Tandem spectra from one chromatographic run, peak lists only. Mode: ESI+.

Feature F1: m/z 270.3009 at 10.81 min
mass  I(rel)
69.0349  2.9
100.0441  3.0
102.0961  6.3
184.1859  4.1
186.2003  33.7
187.2075  6.6
189.0879  2.7
204.0397  4.1
226.2352  19.2
227.2376  2.4
228.1070  2.4
230.1220  2.9
270.3013  100.0

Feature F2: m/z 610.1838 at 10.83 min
mass  I(rel)
73.0115  10.1
147.0404  6.9
149.0201  14.6
167.0322  16.9
221.0659  22.8
222.0680  5.3
225.0252  5.7
239.0781  36.5
240.0774  7.6
241.0762  4.6
266.9833  14.2
267.9844  4.6
281.0384  18.6
284.9956  35.1
285.9972  8.6
286.9938  4.4
299.0484  39.6
300.0512  8.9
301.0448  3.9
303.0094  3.2
326.9542  3.3
344.9670  5.9
355.0598  100.0
356.0616  35.0
357.0594  16.7
358.0611  3.6
373.0704  4.0
400.9769  10.1
401.9779  3.8
402.9756  3.5
415.0282  8.8
416.0294  4.9
418.9881  13.3
419.9890  6.0
489.0519  3.9
608.6728  5.3

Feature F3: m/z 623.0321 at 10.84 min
mass  I(rel)
90.9452  3.8
125.9641  3.9
158.9409  7.0
186.9420  3.9
226.9348  5.5
269.9236  5.6
289.9306  4.9
290.9739  4.2
329.9442  5.9
331.9466  12.7
333.9409  8.0
351.9545  6.9
353.9487  4.8
373.9571  5.2
393.9625  25.3
395.9593  6.9
413.9721  11.7
415.9648  14.6
416.9555  4.0
455.9805  20.8
456.9818  3.8
457.9821  7.6
475.9947  19.3
477.9810  34.2
478.9870  6.0
540.0031  91.1
541.0063  14.3
558.0181  25.6
623.0320  100.0

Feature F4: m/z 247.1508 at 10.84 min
mass  I(rel)
124.0591  100.0
134.9490  4.8
135.9433  16.2
148.0622  29.5

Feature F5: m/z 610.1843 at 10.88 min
mass  I(rel)
73.0106  12.4
149.0202  20.0
150.0197  3.8
158.9399  5.4
167.0315  10.7
200.9328  5.4
221.0669  21.7
222.0674  5.4
225.0290  5.0
239.0780  39.7
240.0777  8.1
266.9841  19.4
267.9834  5.4
268.9774  4.2
281.0372  13.0
282.0389  4.8
284.9966  36.4
285.9969  7.0
286.9926  6.1
299.0500  34.4
300.0521  7.2
301.0475  3.9
326.9568  4.5
344.9673  6.9
355.0601  100.0
356.0599  30.3
357.0589  19.3
358.0573  4.3
371.0944  3.5
373.0730  3.7
400.9777  12.2
415.0275  9.3
416.0300  5.6
418.9885  15.7
420.9861  4.2
608.6672  9.3

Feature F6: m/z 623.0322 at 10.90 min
mass  I(rel)
90.9424  4.3
125.9635  4.9
158.9410  6.8
216.9051  6.5
226.9327  9.3
274.9153  3.2
289.9311  6.8
331.9435  6.1
351.9492  7.4
353.9496  4.4
373.9613  3.8
393.9648  15.1
395.9599  6.4
413.9706  8.7
415.9653  10.0
416.9516  4.6
455.9846  16.2
475.9909  13.6
477.9829  27.3
540.0021  62.5
541.0049  7.5
558.0156  22.6
602.0201  3.6
621.4238  4.7
623.0324  100.0

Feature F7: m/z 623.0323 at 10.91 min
mass  I(rel)
90.9438  7.2
158.9425  6.8
226.9331  5.3
269.9240  4.6
287.9336  3.9
289.9307  7.6
290.9181  6.5
291.9218  4.2
331.9436  12.9
351.9512  8.0
352.9405  4.0
373.9589  3.8
391.9666  5.2
393.9605  21.6
395.9590  4.1
413.9721  7.1
415.9660  12.8
455.9824  20.5
475.9895  16.9
477.9866  38.8
478.9815  4.1
540.0038  100.0
541.0080  13.2
558.0191  30.1
559.0132  8.0
602.0246  4.0
623.0283  95.0

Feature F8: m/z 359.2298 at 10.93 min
mass  I(rel)
90.9449  8.7
158.9387  6.7
172.9973  4.4
246.9596  4.4
315.1873  5.4
343.1744  5.5
357.1575  7.6
357.1932  13.8
359.2307  100.0

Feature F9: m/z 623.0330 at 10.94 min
mass  I(rel)
158.9408  8.8
216.9054  4.6
226.9348  5.8
267.9238  4.1
289.9315  4.8
311.9365  6.0
331.9397  7.5
333.9327  4.0
351.9471  5.9
353.9482  4.0
373.9560  5.7
393.9661  20.1
395.9585  4.2
413.9693  10.8
415.9652  11.3
455.9821  19.2
457.9761  4.5
475.9909  12.9
477.9848  25.5
540.0042  82.6
541.0034  10.5
558.0153  22.6
620.4009  3.9
620.7011  4.7
623.0341  100.0

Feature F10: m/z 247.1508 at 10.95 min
mass  I(rel)
80.9143  5.4
107.0300  14.0
118.9369  5.5
124.0591  100.0
125.0653  6.0
135.9435  12.8
148.0613  22.6
165.0913  8.1

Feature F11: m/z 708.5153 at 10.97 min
mass  I(rel)
158.9391  2.0
200.9316  3.1
226.9360  4.5
279.1465  2.1
439.1986  14.3
440.2042  4.6
495.2624  77.8
496.2645  23.5
497.2674  4.8
551.3269  94.0
552.3291  37.2
553.3329  9.8
607.3911  100.0
608.3943  49.1
609.3944  10.4
663.4553  84.5
664.4607  37.7
665.4637  8.2
708.5100  3.7

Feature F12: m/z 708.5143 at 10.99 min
mass  I(rel)
383.1303  2.5
439.1990  18.2
440.2010  5.4
495.2632  88.9
496.2670  26.9
497.2692  4.8
551.3275  100.0
552.3314  35.4
553.3340  7.7
607.3914  94.4
608.3942  39.2
609.4009  7.8
663.4543  80.8
664.4589  32.1
665.4603  8.6

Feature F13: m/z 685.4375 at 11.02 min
mass  I(rel)
685.4374  100.0

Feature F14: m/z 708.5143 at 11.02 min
mass  I(rel)
383.1326  2.9
439.1981  18.2
440.2016  4.6
495.2624  87.1
496.2660  27.4
497.2707  4.6
551.3270  100.0
552.3307  34.9
553.3345  8.5
607.3912  95.6
608.3941  41.7
609.3952  8.1
663.4545  75.9
664.4587  38.3
665.4617  8.7

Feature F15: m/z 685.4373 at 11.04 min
mass  I(rel)
685.4368  100.0

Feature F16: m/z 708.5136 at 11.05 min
mass  I(rel)
439.1987  20.4
440.2028  5.4
495.2625  100.0
496.2672  29.4
497.2698  5.2
551.3268  98.7
552.3296  36.8
553.3348  4.6
607.3903  96.6
608.3936  42.2
609.3986  8.6
663.4546  76.9
664.4576  39.2
665.4637  8.8

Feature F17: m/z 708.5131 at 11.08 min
mass  I(rel)
158.9394  3.0
200.9328  3.6
226.9356  4.2
439.1970  14.2
440.1985  4.6
495.2621  73.4
496.2645  19.8
497.2740  3.4
551.3265  100.0
552.3289  30.9
553.3348  6.1
607.3890  79.8
608.3956  34.9
609.3962  8.4
663.4537  51.4
664.4573  21.1
665.4581  5.0

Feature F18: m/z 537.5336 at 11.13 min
mass  I(rel)
281.2810  14.1
282.2657  100.0
283.2686  15.4
299.2924  19.6
300.2966  3.2
537.5290  2.8

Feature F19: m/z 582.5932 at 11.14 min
mass  I(rel)
281.2816  24.7
282.2655  100.0
283.2686  19.2
299.2937  42.4
300.2968  8.9
327.2205  2.9
537.5309  17.0
538.5358  6.0

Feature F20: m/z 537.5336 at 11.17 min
mass  I(rel)
264.2509  2.3
281.2826  15.1
282.2664  100.0
283.2693  18.3
284.2728  2.0
299.2921  15.6
300.2965  4.0

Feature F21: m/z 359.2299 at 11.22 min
mass  I(rel)
90.9446  18.8
155.0381  3.5
158.9363  7.0
222.9539  4.4
226.9262  4.7
231.0768  4.8
357.1929  16.4
359.2299  100.0

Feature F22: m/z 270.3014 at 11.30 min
mass  I(rel)
102.0967  2.1
132.9677  3.0
136.1147  2.2
148.0599  2.1
184.1830  3.6
186.2014  36.9
187.2016  3.4
204.0401  1.9
226.2352  14.9
227.2405  6.2
230.1202  4.2
270.3011  100.0

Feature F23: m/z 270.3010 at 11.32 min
mass  I(rel)
83.0501  2.0
88.0463  1.9
132.9604  2.1
184.1826  3.0
186.2009  36.9
226.2339  15.5
227.2402  2.5
254.2338  2.8
268.2551  2.1
270.3011  100.0

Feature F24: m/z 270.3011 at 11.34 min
mass  I(rel)
69.0321  1.9
97.0678  2.1
102.0960  2.7
114.0956  1.6
170.1644  1.5
184.1862  1.7
186.2014  31.3
187.2030  3.7
204.0478  2.2
226.2349  18.7
227.2380  2.8
230.1210  3.0
254.2307  3.0
270.3008  100.0

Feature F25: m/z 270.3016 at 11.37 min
mass  I(rel)
69.0338  2.2
97.0690  1.9
98.0621  2.2
102.0981  6.1
102.9829  2.0
127.8981  1.7
186.2009  45.6
187.2038  5.0
204.0418  3.6
226.2359  13.1
227.2388  4.2
254.2332  4.2
270.3006  100.0

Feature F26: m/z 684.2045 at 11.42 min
mass  I(rel)
73.0104  11.2
147.0412  11.7
149.0193  12.6
158.9393  4.4
167.0339  11.3
207.0108  9.1
221.0653  19.0
222.0632  4.6
223.0478  6.9
225.0255  38.8
226.0241  5.1
226.9321  8.6
227.0213  4.7
239.0778  34.6
240.0805  11.7
266.9853  5.3
281.0364  12.6
282.0390  4.8
284.9976  25.1
295.0905  8.8
299.0490  23.0
300.0464  5.9
341.0079  41.0
342.0085  9.3
343.0029  5.7
355.0599  70.6
356.0590  24.2
357.0580  14.0
359.0197  100.0
360.0206  28.8
361.0196  11.4
400.9797  7.6
418.9886  11.3
429.0825  67.2
430.0819  18.8
431.0829  19.3

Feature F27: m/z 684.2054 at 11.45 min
mass  I(rel)
73.0099  13.6
147.0421  8.5
149.0191  19.8
158.9387  8.3
167.0331  10.5
207.0137  10.9
221.0662  9.6
223.0456  6.0
225.0264  29.2
226.0255  10.6
226.9337  9.5
239.0797  46.0
240.0825  14.4
281.0371  13.0
282.0361  7.2
284.9979  20.2
285.9914  7.0
299.0494  29.4
300.0499  7.6
341.0105  39.0
342.0122  11.4
343.0009  8.7
355.0605  65.0
356.0599  11.8
357.0576  7.2
359.0196  100.0
360.0184  17.0
361.0208  18.0
400.9738  7.2
415.0290  5.0
418.9875  9.7
429.0847  59.2
430.0813  12.1
431.0807  14.3
476.9986  5.6
681.5633  5.5

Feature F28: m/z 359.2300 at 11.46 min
mass  I(rel)
90.9439  10.9
123.0142  4.6
132.9589  5.5
133.0741  4.2
158.9413  8.6
295.0806  4.7
357.1562  3.7
357.1958  31.4
359.2310  100.0

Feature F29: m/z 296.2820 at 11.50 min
mass  I(rel)
90.9439  100.0
158.9401  27.0
160.9955  5.6
162.9778  8.7
179.0473  8.9
184.8682  7.3
186.2009  5.4
194.1008  6.5
221.0997  6.4
226.9338  18.6
227.1091  7.6
237.0918  16.9
254.2697  66.3
277.1291  6.8
296.2824  9.1

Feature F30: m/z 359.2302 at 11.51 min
mass  I(rel)
90.9447  23.5
117.0423  4.8
133.0753  4.6
185.0865  5.6
222.9597  6.7
343.1435  5.3
357.1556  5.1
357.1914  23.1
359.2292  100.0

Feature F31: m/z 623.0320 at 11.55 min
mass  I(rel)
226.9320  9.1
391.9659  4.0
413.9736  3.7
415.9617  4.7
475.9871  5.0
477.9861  10.6
540.0043  33.2
541.0015  3.8
558.0092  8.8
620.4114  3.7
621.3721  3.9
623.0320  100.0

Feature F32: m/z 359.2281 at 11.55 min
mass  I(rel)
90.9416  16.3
158.9375  11.1
179.0904  4.6
225.0522  6.6
226.9359  9.2
231.0415  5.0
311.1739  5.0
313.1656  5.0
315.1769  5.3
357.1947  21.3
359.2298  100.0

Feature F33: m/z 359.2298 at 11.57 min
mass  I(rel)
90.9444  18.9
133.0734  6.1
158.9389  7.8
165.0648  4.0
226.9377  7.4
239.1294  3.8
315.0995  4.1
357.1921  17.1
359.2313  100.0

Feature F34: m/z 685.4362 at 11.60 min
mass  I(rel)
64.9412  2.5
90.9445  9.4
158.9409  8.7
159.0211  2.8
204.0421  3.1
211.0755  2.8
226.9361  4.2
293.1211  2.5
333.1646  3.1
683.3585  2.6
683.4434  3.5
683.5665  4.4
683.6343  9.5
685.4377  100.0

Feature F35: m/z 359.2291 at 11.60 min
mass  I(rel)
90.9432  15.6
155.0447  3.7
158.9404  19.3
357.1959  14.5
359.2291  100.0

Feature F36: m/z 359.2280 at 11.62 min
mass  I(rel)
90.9450  12.1
158.9408  18.0
222.9624  7.7
315.1789  4.5
357.1917  18.7
359.2296  100.0

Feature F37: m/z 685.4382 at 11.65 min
mass  I(rel)
90.9438  2.3
123.0135  2.8
158.9406  6.7
226.9336  6.6
252.8661  2.2
257.0312  2.5
343.2116  2.9
369.1825  2.9
373.3073  2.6
518.1875  2.3
682.5681  2.8
683.4343  2.9
683.5710  3.7
685.4367  100.0

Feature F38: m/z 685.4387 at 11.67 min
mass  I(rel)
146.9767  2.6
181.0620  3.7
204.0435  2.4
223.0762  2.4
226.9335  5.1
237.1006  3.3
277.1251  3.1
297.1094  2.5
347.1706  3.3
619.3810  2.3
682.5671  2.7
683.3558  2.6
683.6274  3.9
685.4370  100.0

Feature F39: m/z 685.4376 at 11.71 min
mass  I(rel)
123.0145  4.0
158.9419  2.9
226.9332  2.7
237.0952  3.9
253.0891  3.2
275.0847  3.5
286.9726  3.5
307.1376  2.6
311.1305  2.7
312.1724  2.5
317.1549  2.7
321.2386  2.9
411.2197  3.0
683.5500  2.5
685.4365  100.0

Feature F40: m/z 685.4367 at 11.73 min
mass  I(rel)
132.9596  2.9
158.9385  10.5
177.0652  3.6
193.0690  3.5
226.9309  10.4
279.0192  3.0
280.9776  2.7
283.0999  3.0
325.1530  3.0
339.1316  2.9
425.2027  2.8
682.5624  4.4
683.6124  4.8
685.4382  100.0

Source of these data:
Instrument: maXis
Run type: standard
Method: C18 reverse phase, ESI positive, maXis
Material: cembrane diterpene reference compounds
Extract: dichloromethane-methanol (1:1)
Data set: Sarcophyton coral samples from Palau
